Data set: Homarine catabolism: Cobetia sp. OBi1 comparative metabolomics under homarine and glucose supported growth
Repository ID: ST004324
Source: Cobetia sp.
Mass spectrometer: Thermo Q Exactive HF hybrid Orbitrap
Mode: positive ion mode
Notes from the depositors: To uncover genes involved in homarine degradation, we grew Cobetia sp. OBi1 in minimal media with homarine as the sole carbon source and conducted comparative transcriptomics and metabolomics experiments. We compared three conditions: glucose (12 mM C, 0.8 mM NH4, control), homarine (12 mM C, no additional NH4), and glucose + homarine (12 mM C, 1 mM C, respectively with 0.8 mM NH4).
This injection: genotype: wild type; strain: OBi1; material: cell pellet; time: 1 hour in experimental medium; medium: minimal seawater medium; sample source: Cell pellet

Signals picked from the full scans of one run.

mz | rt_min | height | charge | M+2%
133.106 | 5.45 | 1.6e4 | - | -
257.152 | 5.45 | 1.3e4 | - | -
663.453 | 5.45 | 1.1e4 | - | -
141.198 | 5.46 | 3.9e4 | - | -
709.514 | 5.46 | 2.1e4 | - | -
78.034 | 5.48 | 3.7e4 | - | -
97.051 | 5.48 | 3.5e4 | - | -
187.108 | 5.48 | 3.1e4 | - | -
273.254 | 5.48 | 1.9e4 | - | -
95.050 | 5.48 | 1.3e4 | - | -
142.520 | 5.51 | 2.4e4 | - | -
250.941 | 5.51 | 1.8e4 | - | -
408.170 | 5.52 | 6.8e4 | - | -
272.970 | 5.52 | 5.7e4 | - | -
246.243 | 5.52 | 3.5e4 | - | -
88.051 | 5.52 | 3.2e4 | - | -
79.041 | 5.52 | 1.9e4 | - | -
124.076 | 5.52 | 1.9e4 | - | -
252.940 | 5.52 | 1.9e4 | - | -
67.042 | 5.52 | 1.7e4 | - | -
313.176 | 5.52 | 1.4e4 | - | -
164.074 | 5.54 | 5.4e4 | - | -
128.953 | 5.54 | 3.0e4 | - | -
399.109 | 5.54 | 1.7e4 | - | -
91.042 | 5.55 | 3.4e4 | - | -
62.982 | 5.55 | 2.4e4 | - | -
141.510 | 5.57 | 8.7e4 | - | -
313.996 | 5.60 | 4.6e4 | - | -
357.967 | 5.60 | 3.5e4 | - | -
79.042 | 5.60 | 2.9e4 | - | -
141.001 | 5.60 | 2.7e4 | - | -
95.069 | 5.60 | 2.2e4 | - | -
94.053 | 5.60 | 1.7e4 | - | -
140.985 | 5.62 | 7.5e4 | - | -
492.323 | 5.62 | 4.2e4 | - | -
138.055 | 5.62 | 3.7e4 | - | -
95.070 | 5.62 | 3.4e4 | - | -
201.131 | 5.62 | 3.1e4 | - | -
386.976 | 5.62 | 2.4e4 | - | -
335.979 | 5.62 | 1.4e4 | - | -
